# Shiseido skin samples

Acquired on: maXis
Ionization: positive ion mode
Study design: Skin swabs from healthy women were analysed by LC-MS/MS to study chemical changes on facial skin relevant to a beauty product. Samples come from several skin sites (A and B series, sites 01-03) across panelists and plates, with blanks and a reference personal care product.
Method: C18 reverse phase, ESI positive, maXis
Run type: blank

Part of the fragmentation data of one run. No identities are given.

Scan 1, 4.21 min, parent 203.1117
116.9735 = 4482;
155.9250 = 2145;
157.0138 = 1277;
163.9655 = 2338;
175.0294 = 1301;
184.0846 = 867;
184.9714 = 10000;
187.1154 = 3953;
193.9934 = 1759;
194.1096 = 1252

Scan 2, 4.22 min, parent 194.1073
95.0479 = 3167;
116.9838 = 1490;
134.9454 = 1201;
135.1143 = 807;
140.9591 = 724;
147.1321 = 1532;
151.1091 = 1035;
156.9709 = 1014;
157.9717 = 1201;
158.9705 = 3333;
160.0764 = 1987;
169.0169 = 2091;
174.0942 = 2195;
174.9671 = 2443;
176.9835 = 10000;
184.0745 = 3831;
186.0906 = 1842

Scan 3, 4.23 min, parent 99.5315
79.0177 = 4214;
88.0232 = 10000;
97.0291 = 7275

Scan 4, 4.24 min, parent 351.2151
99.0479 = 499;
113.0633 = 594;
185.9964 = 526;
193.0806 = 683;
197.1130 = 587;
201.9914 = 560;
223.0945 = 547;
231.1240 = 956;
238.1240 = 745;
240.0802 = 690;
243.0194 = 635;
243.1071 = 581;
249.1048 = 519;
254.1034 = 615;
257.0658 = 663;
258.8611 = 922;
259.1586 = 587;
261.1501 = 594;
262.1039 = 615;
263.8768 = 704;
276.9344 = 547;
279.9236 = 772;
284.8769 = 567;
287.1347 = 615;
292.9012 = 690;
294.8755 = 471;
302.0678 = 505;
313.0823 = 547;
316.8672 = 560;
325.1591 = 519;
342.1487 = 779;
342.6526 = 485;
343.6829 = 492;
349.1999 = 3860;
349.2758 = 629;
351.2154 = 10000

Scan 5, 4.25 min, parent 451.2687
109.0628 = 325;
145.1011 = 329;
165.0914 = 501;
190.9484 = 403;
223.0902 = 437;
225.1072 = 725;
235.1391 = 319;
243.0181 = 424;
246.1166 = 352;
247.1295 = 322;
251.1279 = 634;
267.1603 = 414;
289.1347 = 668;
291.1924 = 349;
292.1757 = 390;
294.1637 = 393;
309.1667 = 464;
311.0819 = 325;
334.0849 = 403;
334.1705 = 410;
335.1785 = 617;
346.1298 = 335;
370.8879 = 390;
375.2125 = 593;
377.3034 = 444;
401.3716 = 451;
405.2337 = 335;
414.9828 = 454;
419.2372 = 1353;
420.2440 = 505;
421.2445 = 363;
433.8764 = 437;
441.1184 = 366;
449.2482 = 5396;
449.4038 = 335;
451.2658 = 10000

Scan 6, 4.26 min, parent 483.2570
123.0419 = 1108;
151.0745 = 629;
163.1071 = 589;
191.1106 = 680;
195.0995 = 534;
196.0919 = 524;
223.0216 = 514;
239.0970 = 685;
251.1260 = 1661;
252.1315 = 604;
265.1334 = 604;
275.0762 = 458;
279.1390 = 498;
292.9057 = 453;
314.8530 = 453;
350.8857 = 554;
351.2497 = 458;
351.8298 = 579;
351.8777 = 539;
356.8109 = 493;
363.1584 = 473;
380.2019 = 473;
391.7594 = 544;
398.8485 = 529;
407.3487 = 488;
409.1334 = 458;
410.8430 = 690;
419.0150 = 539;
428.8491 = 987;
441.2303 = 483;
464.8574 = 514;
475.2629 = 498;
481.1992 = 504;
481.2432 = 1908;
481.2961 = 1349;
483.2578 = 10000

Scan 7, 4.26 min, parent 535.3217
221.0561 = 317;
225.0143 = 401;
243.0871 = 345;
245.1463 = 323;
251.1261 = 404;
261.1483 = 311;
289.1303 = 302;
289.1701 = 351;
293.1300 = 305;
320.1612 = 382;
321.1346 = 401;
324.0850 = 311;
329.1396 = 302;
332.8203 = 296;
335.0974 = 305;
336.1671 = 419;
370.2130 = 348;
375.0721 = 404;
379.1992 = 327;
419.2417 = 758;
429.1561 = 339;
431.1702 = 308;
457.2683 = 314;
477.2820 = 666;
489.2194 = 314;
490.8154 = 317;
513.1536 = 342;
514.2868 = 299;
515.2957 = 360;
517.1966 = 379;
517.2913 = 367;
519.2889 = 746;
530.1902 = 351;
533.2643 = 1023;
533.3033 = 3000;
535.3259 = 10000

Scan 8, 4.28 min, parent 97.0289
97.0084 = 10000

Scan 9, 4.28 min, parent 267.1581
95.0454 = 402;
107.0932 = 412;
140.9844 = 357;
165.0909 = 382;
167.0454 = 189;
174.9065 = 382;
181.1010 = 492;
182.0211 = 372;
197.0186 = 352;
203.0560 = 179;
208.1273 = 253;
224.1263 = 134;
225.0780 = 352;
225.1428 = 313;
226.1108 = 482;
228.0328 = 497;
243.9374 = 382;
245.0655 = 486;
245.1042 = 402;
246.1149 = 378;
247.1271 = 551;
249.1401 = 348;
250.1505 = 477;
250.9407 = 447;
257.1181 = 581;
265.1313 = 333;
267.1573 = 10000

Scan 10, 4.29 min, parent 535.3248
157.0704 = 361;
163.0760 = 433;
177.0547 = 912;
208.1036 = 378;
215.0755 = 374;
225.1158 = 355;
234.1001 = 342;
237.1066 = 319;
263.1250 = 531;
277.1591 = 417;
295.1736 = 365;
300.1180 = 384;
315.1942 = 462;
319.1543 = 430;
331.1207 = 352;
339.1441 = 345;
357.1509 = 361;
365.2451 = 342;
369.0930 = 352;
375.2107 = 329;
377.1976 = 329;
378.2322 = 436;
385.1130 = 329;
391.2010 = 335;
393.2144 = 521;
404.4446 = 420;
407.1953 = 358;
416.1440 = 368;
419.2432 = 378;
457.2159 = 391;
483.7028 = 332;
498.1545 = 583;
532.2994 = 681;
533.2189 = 365;
533.3066 = 4807;
535.3234 = 10000

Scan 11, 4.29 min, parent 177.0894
84.9598 = 1024;
88.0237 = 1432;
139.0079 = 637;
149.1245 = 878;
157.0794 = 784;
158.9803 = 1055;
159.9668 = 679;
164.0002 = 690;
167.0763 = 418;
175.0375 = 878;
177.0885 = 10000

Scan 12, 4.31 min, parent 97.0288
78.9977 = 10000

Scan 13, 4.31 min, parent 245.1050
109.1068 = 5276;
123.0838 = 4720;
154.9973 = 4651;
171.0473 = 6182;
206.0871 = 7429;
206.9790 = 2084;
207.0419 = 5833;
210.1523 = 4305;
213.0606 = 4793;
227.0717 = 3887;
234.1190 = 9098;
236.0983 = 5415;
237.1272 = 10000;
243.0573 = 3402

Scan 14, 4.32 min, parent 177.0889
97.9890 = 804;
100.0181 = 990;
123.0795 = 792;
140.9606 = 842;
141.9557 = 842;
147.0634 = 1089;
155.0642 = 879;
158.9705 = 966;
159.9654 = 817;
174.9846 = 1423;
177.0881 = 10000

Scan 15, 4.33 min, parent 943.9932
167.0685 = 2321;
191.0901 = 712;
193.0893 = 834;
197.0774 = 519;
210.0867 = 647;
234.0860 = 1073;
249.1223 = 565;
254.1012 = 618;
301.1064 = 659;
303.1191 = 653;
308.0918 = 536;
317.1362 = 531;
322.1381 = 746;
323.1245 = 706;
369.1171 = 659;
387.0675 = 735;
429.0810 = 706;
431.1025 = 542;
484.3014 = 758;
514.7137 = 531;
576.1992 = 577;
586.7146 = 699;
589.2139 = 764;
610.0836 = 804;
647.9158 = 525;
664.3290 = 606;
714.5775 = 641;
749.2989 = 571;
778.2502 = 548;
832.7858 = 536;
837.7803 = 671;
874.7912 = 653;
902.3130 = 740;
942.0066 = 548;
942.3358 = 939;
943.9922 = 10000

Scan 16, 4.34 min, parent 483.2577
105.0718 = 911;
123.0454 = 2546;
137.0637 = 1989;
137.1348 = 901;
167.0642 = 1255;
191.1101 = 976;
230.1111 = 1255;
244.1829 = 901;
247.0622 = 855;
251.1249 = 2054;
252.1303 = 985;
265.0815 = 948;
267.1655 = 1571;
282.1377 = 864;
284.1112 = 948;
285.1120 = 2054;
295.1171 = 901;
298.1064 = 855;
303.1895 = 1013;
309.1656 = 901;
346.4160 = 920;
351.2155 = 1171;
373.1880 = 1041;
387.1906 = 920;
391.9721 = 1115;
393.8261 = 855;
421.1572 = 1060;
422.1084 = 1003;
422.9037 = 892;
428.8570 = 1859;
437.1964 = 901;
464.8746 = 2063;
481.1920 = 1672;
481.2507 = 6777;
481.3112 = 1914;
483.2568 = 10000

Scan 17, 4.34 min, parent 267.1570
96.0900 = 1218;
112.0821 = 898;
138.0311 = 1156;
171.1140 = 950;
183.0326 = 258;
188.0836 = 1053;
190.1642 = 640;
191.0704 = 950;
194.0606 = 764;
198.0861 = 991;
207.1019 = 826;
218.1142 = 1011;
219.0353 = 671;
221.0125 = 413;
221.2025 = 826;
229.1131 = 237;
230.9233 = 165;
231.0853 = 815;
232.9631 = 732;
236.0182 = 134;
237.1042 = 196;
242.1730 = 206;
247.1042 = 836;
248.9423 = 1497;
249.0643 = 867;
249.1068 = 1548;
250.9383 = 774;
251.7200 = 237;
259.1595 = 1177;
265.0710 = 702;
267.1552 = 10000

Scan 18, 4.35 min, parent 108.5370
79.0179 = 10000;
84.0294 = 2986;
87.0055 = 5371;
88.0240 = 3955;
90.9446 = 3806;
91.0265 = 5410;
96.0064 = 3433;
100.0157 = 4441

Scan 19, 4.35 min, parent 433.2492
109.0618 = 597;
111.0814 = 571;
117.0726 = 720;
125.0950 = 914;
131.0860 = 635;
135.0813 = 662;
171.1055 = 649;
189.1134 = 1180;
190.1112 = 875;
203.1537 = 623;
227.1256 = 5835;
228.1302 = 2646;
245.1399 = 2517;
255.1225 = 875;
261.1467 = 616;
265.1425 = 823;
305.1763 = 837;
306.1826 = 791;
323.1456 = 862;
325.1333 = 687;
334.8766 = 687;
376.2163 = 726;
377.2260 = 798;
381.1631 = 584;
387.1607 = 668;
397.2210 = 1901;
397.2581 = 642;
401.2245 = 564;
403.2317 = 960;
415.2363 = 3704;
416.2372 = 1595;
417.2110 = 811;
422.2167 = 701;
431.1984 = 1213;
431.2431 = 2749;
433.2556 = 10000

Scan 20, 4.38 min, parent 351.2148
79.0541 = 332;
85.0663 = 336;
97.1057 = 234;
99.0799 = 292;
157.0217 = 298;
179.0333 = 390;
180.0753 = 254;
183.0351 = 288;
191.0695 = 295;
199.0991 = 234;
213.1212 = 227;
217.0499 = 282;
218.0488 = 254;
219.1551 = 282;
220.0383 = 366;
239.0249 = 329;
245.0646 = 305;
249.0473 = 298;
261.1067 = 387;
268.0924 = 312;
272.8433 = 217;
277.0072 = 251;
291.1576 = 438;
295.1261 = 254;
301.1007 = 231;
307.1048 = 234;
309.1713 = 227;
310.1082 = 241;
325.1775 = 309;
329.1398 = 285;
329.8896 = 319;
333.2098 = 319;
334.2054 = 268;
344.1288 = 248;
349.1965 = 2744;
351.2148 = 10000

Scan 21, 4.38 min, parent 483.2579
95.0473 = 1052;
123.0426 = 1462;
137.0603 = 1423;
165.0868 = 1002;
181.0807 = 1042;
191.0722 = 1232;
240.0980 = 1022;
241.0463 = 1243;
245.1649 = 1243;
252.1247 = 1333;
273.1446 = 1252;
283.8957 = 1062;
298.1526 = 982;
323.1473 = 952;
345.2007 = 1293;
351.1804 = 1624;
351.7006 = 1092;
353.0815 = 1373;
355.0829 = 1062;
373.2411 = 1132;
377.2366 = 1302;
404.2023 = 1353;
408.2149 = 1393;
428.8513 = 1362;
429.8482 = 902;
437.1471 = 1132;
463.2805 = 982;
463.3083 = 1002;
464.8914 = 892;
465.0956 = 912;
466.8656 = 1793;
468.9759 = 882;
480.7590 = 1243;
481.2447 = 5503;
481.3025 = 3506;
483.2608 = 10000

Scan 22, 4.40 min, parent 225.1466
99.0802 = 999;
109.1021 = 1054;
126.0794 = 220;
142.0303 = 678;
152.0646 = 486;
177.0543 = 889;
184.0913 = 257;
186.9426 = 165;
202.1032 = 1109;
203.1014 = 889;
207.0948 = 651;
207.1393 = 641;
209.0840 = 862;
214.0942 = 632;
223.0885 = 779;
225.1447 = 10000

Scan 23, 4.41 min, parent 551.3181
137.0983 = 1422;
167.0724 = 768;
251.1313 = 945;
261.1102 = 845;
277.1446 = 1084;
307.1010 = 976;
309.1603 = 1691;
319.1818 = 776;
336.2048 = 969;
351.2201 = 1707;
361.2735 = 999;
373.9734 = 953;
391.1410 = 930;
393.2300 = 768;
395.1987 = 838;
407.1120 = 792;
407.2057 = 792;
407.2246 = 930;
419.6932 = 830;
437.2075 = 1099;
449.2476 = 1469;
451.2320 = 815;
458.0447 = 907;
461.1351 = 815;
472.2389 = 915;
485.0000 = 984;
485.2293 = 815;
493.2723 = 1107;
526.9855 = 845;
531.2934 = 899;
533.3416 = 992;
533.5059 = 800;
548.3507 = 853;
549.2988 = 6436;
549.3794 = 3252;
551.3162 = 10000

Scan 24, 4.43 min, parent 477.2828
123.0384 = 835;
125.0591 = 908;
125.1124 = 1119;
151.1138 = 927;
161.0588 = 844;
189.1258 = 853;
207.0756 = 853;
239.1524 = 1018;
245.0864 = 1229;
267.0954 = 1248;
285.1050 = 817;
296.0376 = 817;
305.1261 = 890;
319.8714 = 991;
340.1202 = 1046;
348.1013 = 963;
349.1228 = 899;
353.3466 = 862;
358.1991 = 872;
363.3777 = 817;
379.1508 = 872;
380.1831 = 908;
383.0630 = 1431;
393.9725 = 789;
405.2120 = 798;
417.2314 = 1101;
439.2507 = 1238;
443.2144 = 835;
443.2580 = 789;
445.1324 = 1101;
448.2141 = 1110;
457.2487 = 1009;
459.2208 = 817;
474.2629 = 991;
475.2620 = 9810;
477.2792 = 10000

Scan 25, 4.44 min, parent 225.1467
123.1069 = 569;
125.0994 = 617;
128.9875 = 837;
131.0306 = 959;
135.1131 = 626;
136.0869 = 788;
141.1149 = 869;
144.0396 = 959;
145.1049 = 845;
157.0502 = 812;
162.0580 = 886;
167.1119 = 634;
179.0592 = 431;
195.0599 = 666;
196.0173 = 154;
199.0867 = 690;
204.0871 = 171;
208.1101 = 780;
209.1250 = 634;
213.0910 = 211;
217.0984 = 1105;
225.1462 = 10000

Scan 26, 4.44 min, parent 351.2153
129.0982 = 380;
137.0988 = 371;
143.0725 = 552;
151.0764 = 385;
155.0322 = 367;
155.1059 = 876;
159.1158 = 506;
171.0383 = 348;
178.0943 = 283;
183.1192 = 311;
184.0953 = 524;
184.9892 = 454;
189.1178 = 473;
211.1524 = 325;
213.8820 = 292;
223.0566 = 394;
225.0451 = 274;
227.1001 = 510;
235.0961 = 329;
238.0110 = 325;
240.8853 = 371;
243.8614 = 306;
245.0680 = 385;
247.1730 = 278;
251.0942 = 297;
251.1263 = 492;
253.1400 = 338;
255.8957 = 408;
259.0950 = 403;
263.0786 = 385;
281.0994 = 380;
303.1059 = 519;
310.9158 = 464;
334.1996 = 408;
349.1998 = 2245;
351.2133 = 10000

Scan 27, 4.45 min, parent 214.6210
107.0890 = 3462;
128.1186 = 494;
131.0788 = 3022;
143.0535 = 3105;
149.0965 = 3296;
152.0081 = 2061;
167.1136 = 2006;
171.0865 = 2032;
174.9943 = 1841;
175.9378 = 2556;
179.1027 = 3132;
184.0937 = 2445;
187.7975 = 330;
193.1934 = 3186;
194.1206 = 2307;
194.1490 = 1373;
197.0807 = 2087;
198.0869 = 3132;
202.9529 = 1923;
203.1079 = 10000;
213.1141 = 2693

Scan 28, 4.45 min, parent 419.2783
155.0755 = 657;
167.0691 = 639;
175.0697 = 508;
204.0977 = 693;
217.0865 = 573;
229.1450 = 543;
230.9328 = 806;
236.1014 = 531;
247.0916 = 508;
248.0959 = 723;
250.0490 = 519;
261.1507 = 794;
265.1402 = 1158;
268.1064 = 496;
283.1235 = 490;
285.1020 = 925;
314.0662 = 567;
315.1113 = 484;
318.2105 = 519;
332.1431 = 513;
345.1927 = 615;
356.2235 = 508;
359.2076 = 567;
363.2124 = 1003;
369.1999 = 597;
371.1813 = 591;
373.8519 = 663;
374.1152 = 490;
380.2673 = 627;
390.4428 = 496;
395.6629 = 549;
396.1122 = 484;
399.1652 = 704;
409.2012 = 513;
417.2603 = 3428;
419.2722 = 10000

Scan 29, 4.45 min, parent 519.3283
163.1134 = 690;
175.0923 = 939;
175.1504 = 712;
181.0507 = 768;
196.0842 = 690;
223.0908 = 1188;
247.1282 = 740;
250.9109 = 690;
268.0977 = 840;
272.9145 = 733;
293.1735 = 997;
311.1725 = 704;
316.1569 = 704;
319.1536 = 747;
322.9638 = 683;
332.8747 = 826;
350.1317 = 712;
386.4646 = 826;
397.0160 = 690;
404.4873 = 947;
461.2933 = 790;
475.2416 = 989;
476.4116 = 776;
482.3991 = 768;
487.7431 = 790;
498.4937 = 1622;
500.2299 = 826;
501.3066 = 947;
503.3410 = 918;
507.4994 = 3999;
507.9910 = 954;
513.3134 = 975;
516.4952 = 733;
516.5236 = 762;
517.3025 = 6372;
519.3261 = 10000

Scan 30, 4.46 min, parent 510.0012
79.0526 = 2622;
97.1043 = 2706;
109.0631 = 2736;
127.0721 = 3248;
141.0891 = 2764;
153.0860 = 2564;
226.0593 = 2592;
237.1599 = 3020;
243.1562 = 2792;
247.1419 = 3220;
267.1262 = 3904;
272.1049 = 2764;
275.1575 = 4132;
309.1592 = 2706;
331.3961 = 4588;
357.1804 = 2736;
363.2143 = 2592;
366.2118 = 3106;
370.1812 = 3106;
389.2204 = 2564;
429.2323 = 2764;
435.2017 = 3648;
438.5202 = 3304;
449.0966 = 3704;
454.1713 = 2622;
463.2941 = 2592;
473.2434 = 2792;
488.0787 = 3220;
498.4919 = 3932;
503.8173 = 3134;
507.2444 = 6752;
507.2922 = 8345;
507.4943 = 10000;
508.0021 = 8832;
508.2599 = 7320;
508.3106 = 3476

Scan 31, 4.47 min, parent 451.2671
104.1059 = 1058;
132.0535 = 877;
154.0592 = 886;
171.1248 = 732;
191.1089 = 1040;
197.0407 = 922;
197.1164 = 768;
222.1183 = 768;
223.0980 = 1881;
224.1064 = 1193;
226.1506 = 804;
228.8397 = 742;
248.8914 = 986;
251.0856 = 804;
251.1229 = 778;
252.1264 = 1293;
292.0520 = 1140;
293.1352 = 949;
297.1280 = 804;
304.1219 = 1049;
311.0664 = 904;
333.1692 = 886;
351.2112 = 759;
356.1520 = 1094;
368.9063 = 768;
370.8909 = 1040;
378.4131 = 832;
391.2084 = 877;
393.2222 = 1248;
405.4933 = 977;
426.9677 = 751;
434.7864 = 742;
442.2290 = 1112;
449.1742 = 1699;
449.2531 = 8320;
451.2653 = 10000

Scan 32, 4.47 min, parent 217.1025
96.0865 = 914;
112.0261 = 1090;
135.1136 = 675;
153.0957 = 561;
174.9754 = 717;
176.9669 = 540;
187.0864 = 519;
192.9837 = 924;
196.0925 = 986;
199.9921 = 634;
201.0825 = 717;
201.1209 = 748;
204.0727 = 1132;
206.1092 = 1267;
217.1036 = 10000

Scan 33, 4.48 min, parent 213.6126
116.0081 = 4897;
128.0677 = 6002;
131.0006 = 5172;
161.0079 = 5034;
162.1063 = 759;
176.9797 = 8142;
177.0786 = 4690;
182.0758 = 3588;
184.9467 = 2760;
188.9736 = 5034;
192.2239 = 1655;
194.1026 = 5933;
194.9916 = 3104;
195.9451 = 5241;
196.0791 = 6552;
202.1048 = 9243;
211.0983 = 10000;
212.0001 = 4346;
212.1011 = 6621

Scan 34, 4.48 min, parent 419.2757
99.0493 = 558;
152.0590 = 505;
167.0696 = 669;
171.1119 = 540;
175.0850 = 569;
203.1024 = 558;
207.0991 = 499;
207.1406 = 552;
225.1467 = 540;
241.1460 = 581;
257.1504 = 833;
260.1351 = 598;
262.1187 = 563;
264.1576 = 534;
273.8602 = 505;
279.0986 = 622;
294.3604 = 598;
299.8984 = 628;
319.1532 = 810;
320.8825 = 786;
322.3835 = 505;
345.1678 = 511;
359.2141 = 675;
360.1484 = 739;
362.2332 = 1068;
377.2181 = 593;
389.8575 = 769;
394.1035 = 563;
396.6871 = 616;
401.1849 = 622;
403.2793 = 1039;
416.8114 = 569;
417.1343 = 552;
417.2253 = 1814;
417.2571 = 4502;
419.2763 = 10000

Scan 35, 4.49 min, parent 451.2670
125.0646 = 669;
193.1164 = 715;
221.1033 = 723;
233.1125 = 753;
251.1419 = 692;
267.1583 = 905;
271.0543 = 745;
276.1297 = 707;
283.8902 = 738;
296.1438 = 822;
297.0872 = 684;
314.1400 = 745;
318.1630 = 928;
335.1788 = 768;
349.2018 = 950;
356.1967 = 882;
362.0851 = 1179;
363.1771 = 715;
363.2090 = 867;
364.0909 = 776;
379.1501 = 730;
388.6707 = 958;
392.1050 = 837;
402.1373 = 768;
410.4439 = 738;
417.2681 = 791;
420.1414 = 791;
429.0742 = 662;
433.1831 = 677;
433.2549 = 851;
435.2067 = 950;
448.8595 = 692;
449.1806 = 2646;
449.2513 = 5972;
449.2869 = 3164;
451.2666 = 10000

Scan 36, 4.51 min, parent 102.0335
84.9597 = 10000;
97.0276 = 4202;
102.0303 = 1792

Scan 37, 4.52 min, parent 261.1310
91.0561 = 740;
131.0431 = 843;
147.1177 = 602;
150.1057 = 619;
151.0748 = 920;
153.0845 = 585;
159.0109 = 843;
167.0198 = 748;
174.0752 = 825;
179.0869 = 877;
183.0664 = 310;
186.0548 = 533;
187.0872 = 679;
214.9054 = 318;
216.0594 = 757;
227.0608 = 533;
232.9375 = 559;
238.9107 = 877;
239.9345 = 825;
241.1119 = 1152;
241.9431 = 782;
250.0994 = 533;
250.1242 = 782;
261.1307 = 10000

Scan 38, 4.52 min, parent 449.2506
101.0578 = 820;
108.0584 = 663;
127.1134 = 656;
149.0662 = 793;
151.0772 = 848;
162.0291 = 684;
185.0529 = 663;
191.1010 = 1053;
199.1463 = 635;
206.1014 = 622;
210.9515 = 738;
219.0491 = 649;
223.0904 = 779;
227.0280 = 875;
233.0821 = 718;
233.1150 = 998;
257.8962 = 656;
265.9841 = 759;
269.0816 = 895;
288.1309 = 649;
295.0891 = 793;
307.1546 = 1257;
314.8347 = 622;
325.0899 = 848;
327.1241 = 752;
331.1651 = 1011;
334.2083 = 629;
351.2126 = 1804;
369.1336 = 697;
380.7067 = 677;
403.2537 = 840;
417.2230 = 1312;
430.5235 = 759;
431.0651 = 738;
447.2560 = 2385;
449.2493 = 10000

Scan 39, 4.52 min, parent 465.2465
129.0670 = 853;
135.0786 = 1255;
151.0732 = 787;
193.1219 = 1017;
211.1303 = 804;
230.1411 = 976;
245.1196 = 1050;
249.1069 = 779;
251.9077 = 796;
269.0734 = 919;
279.1186 = 1025;
300.1729 = 886;
306.1588 = 976;
309.1687 = 1985;
317.1674 = 1017;
319.1479 = 861;
324.8554 = 787;
332.8708 = 1345;
350.8837 = 1263;
357.1606 = 812;
365.2096 = 853;
373.1982 = 952;
374.1715 = 976;
377.9404 = 812;
399.1044 = 952;
407.2784 = 837;
410.8467 = 1542;
417.2643 = 796;
428.8608 = 2568;
446.8559 = 1223;
447.8670 = 911;
463.1767 = 984;
463.2266 = 1707;
463.2645 = 2847;
463.2982 = 3840;
465.2447 = 10000

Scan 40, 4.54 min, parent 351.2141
99.0461 = 649;
107.0858 = 508;
147.0719 = 518;
166.0866 = 508;
179.1144 = 710;
187.1078 = 594;
190.0737 = 492;
193.0397 = 462;
208.1125 = 452;
221.0469 = 421;
223.0824 = 548;
223.1398 = 614;
238.0191 = 421;
240.1317 = 518;
250.1138 = 441;
251.1266 = 964;
267.1172 = 614;
270.1400 = 467;
272.1426 = 522;
278.1508 = 629;
290.1099 = 548;
301.1086 = 431;
306.8654 = 416;
307.8761 = 502;
308.1904 = 548;
321.0669 = 670;
321.6592 = 594;
323.3786 = 680;
329.1237 = 538;
333.1989 = 482;
334.2110 = 502;
335.2276 = 594;
335.2555 = 452;
343.1396 = 482;
349.1967 = 3059;
351.2151 = 10000
